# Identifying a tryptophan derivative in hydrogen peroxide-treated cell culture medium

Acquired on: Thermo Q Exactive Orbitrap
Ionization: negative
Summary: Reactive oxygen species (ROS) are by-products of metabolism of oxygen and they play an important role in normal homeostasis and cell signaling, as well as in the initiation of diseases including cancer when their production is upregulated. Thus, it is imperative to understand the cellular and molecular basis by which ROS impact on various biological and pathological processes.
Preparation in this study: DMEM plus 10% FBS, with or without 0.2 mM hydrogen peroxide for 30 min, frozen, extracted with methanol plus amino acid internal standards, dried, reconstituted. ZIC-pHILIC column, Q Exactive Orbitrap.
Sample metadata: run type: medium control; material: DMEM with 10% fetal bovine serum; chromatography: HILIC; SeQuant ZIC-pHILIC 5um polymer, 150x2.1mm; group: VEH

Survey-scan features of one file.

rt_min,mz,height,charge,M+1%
11.09,223.7980,2.3e4,-,-
11.11,155.0421,1.8e5,-,-
11.11,263.0797,1.5e5,-,-
11.11,277.1057,7.8e4,-,-
11.11,264.0830,7.0e4,-,-
11.11,373.0071,6.2e4,-,-
11.11,312.0911,5.9e4,-,-
11.11,154.0386,4.7e4,-,-
11.11,267.0931,4.3e4,-,-
11.11,314.1597,3.8e4,-,-
11.11,377.0028,3.8e4,-,-
11.11,375.0041,3.6e4,-,-
11.11,188.0339,3.0e4,-,-
11.11,171.0564,2.9e4,-,-
11.11,383.1013,2.6e4,-,-
11.11,330.0656,2.4e4,-,-
11.11,339.1211,2.4e4,-,-
11.11,496.2150,2.4e4,-,-
11.14,108.0114,1.8e5,-,-
11.14,261.0729,1.8e5,-,-
11.14,206.0357,1.3e5,-,-
11.14,79.9562,1.2e5,-,-
11.14,234.0608,9.8e4,-,-
11.14,304.0710,9.4e4,-,-
11.14,431.0917,9.2e4,-,-
11.14,262.0763,8.3e4,-,-
11.14,186.0547,6.0e4,-,-
11.14,93.0178,5.9e4,-,-
11.14,432.0954,5.8e4,-,-
11.14,458.0905,5.2e4,-,-
11.14,311.1918,4.5e4,-,-
11.14,288.0883,3.4e4,-,-
11.14,225.9991,3.4e4,-,-
11.14,322.1434,3.0e4,-,-
11.14,323.1346,2.9e4,-,-
11.14,470.1440,2.9e4,-,-
11.14,371.0007,2.7e4,-,-
11.14,299.0250,2.6e4,-,-
11.14,152.5338,2.3e4,-,-
11.14,310.0794,2.2e4,-,-
11.14,361.1670,2.1e4,-,-
11.17,434.1018,1.9e5,1,29
11.17,105.0844,1.2e5,-,-
11.17,130.0514,8.4e4,-,-
11.17,131.0637,6.4e4,-,-
11.17,114.0565,6.4e4,-,-
11.17,433.0987,5.9e4,-,-
11.17,151.0818,5.5e4,-,-
11.17,123.9308,5.3e4,-,-
11.17,80.0107,5.1e4,-,-
11.17,88.0578,4.0e4,-,-
11.17,187.0000,3.6e4,-,-
11.17,279.0770,2.9e4,-,-
11.17,300.1614,2.8e4,-,-
11.17,158.1259,2.5e4,-,-
11.17,444.0726,2.4e4,-,-
11.20,149.0761,1.1e5,-,-
11.20,190.0580,7.7e4,-,-
11.20,93.9719,3.8e4,-,-
11.20,213.0738,3.7e4,-,-
11.20,339.1118,3.2e4,-,-
11.20,173.0313,3.0e4,-,-
11.20,299.9692,2.8e4,-,-
11.20,127.0503,2.6e4,-,-
11.20,106.9797,2.3e4,-,-
11.22,125.0034,9.8e4,-,-
11.22,205.0728,8.4e4,-,-
11.22,163.9989,8.1e4,-,-
11.22,167.9964,7.8e4,-,-
11.22,149.9859,6.7e4,-,-
11.22,499.0523,5.7e4,-,-
11.22,195.0293,4.5e4,-,-
11.22,272.9999,3.6e4,-,-
11.22,521.0344,3.2e4,-,-
11.22,418.0013,2.8e4,-,-
11.22,298.9724,2.7e4,-,-
11.22,164.0708,2.2e4,-,-
11.25,265.0830,1.0e5,-,-
11.25,466.1243,8.2e4,-,-
11.25,94.9961,7.0e4,-,-
11.25,375.9506,3.7e4,-,-
11.25,203.0659,3.0e4,-,-
11.25,335.0957,2.8e4,-,-
11.25,207.9893,2.3e4,-,-
11.27,341.1093,1.3e5,-,-
11.27,298.0594,1.3e5,-,-
11.27,276.0774,1.0e5,-,-
11.27,130.0410,9.7e4,-,-
11.27,152.0014,9.6e4,-,-
11.27,324.1308,7.0e4,-,-
11.27,432.0883,5.7e4,-,-
11.27,296.0526,5.5e4,-,-
11.27,325.0281,4.4e4,-,-
11.27,95.0240,4.1e4,-,-
11.27,274.0708,3.6e4,-,-
11.27,156.0084,2.6e4,-,-
11.27,628.5324,2.4e4,-,-
11.30,145.0511,2.1e5,-,-
11.30,131.0353,1.7e5,-,-
11.30,91.0291,1.5e5,-,-
